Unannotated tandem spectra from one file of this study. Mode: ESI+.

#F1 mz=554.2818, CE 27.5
85.0654:999 177.0545:456 195.1379:375 145.0283:319 554.2865:272 234.1124:127 84.0814:104 117.0337:97 498.2594:72 378.2384:63 85.0290:49 213.1485:48 149.0597:45 89.0390:41 95.0860:35 536.2767:34 128.1070:33 112.1122:31 93.0701:27 95.0497:21 67.0550:20 537.2599:20

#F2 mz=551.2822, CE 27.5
551.2825:999 333.1914:21 389.2300:16 203.0538:9 184.0737:8 259.0788:7 317.0854:6 375.2013:6 56.9656:5 105.0705:5

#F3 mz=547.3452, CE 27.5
547.3446:999 385.2876:6

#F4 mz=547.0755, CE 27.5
391.0332:999 409.0439:645 394.0203:221 376.0101:147 319.0121:128 348.0146:122 347.0070:108 414.0488:106 505.0648:95 337.0229:79 366.0257:78 373.0223:78 365.0172:72 433.0454:58 355.0102:57 547.0757:51 331.0127:49 303.0174:47 349.0224:31 375.0020:30 487.0549:27 432.0610:26

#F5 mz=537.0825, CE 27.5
194.9666:999 365.1053:447 195.0240:262 177.0137:114 203.0530:95 381.0781:75 254.9748:73 62.9824:49 185.0415:44 537.0844:26 119.0082:25 131.0191:25 120.9873:22 132.0179:22 266.9766:20

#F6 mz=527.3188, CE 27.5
527.3188:999 365.2587:12 81.0706:6 91.0549:6 55.0551:5 67.0550:5
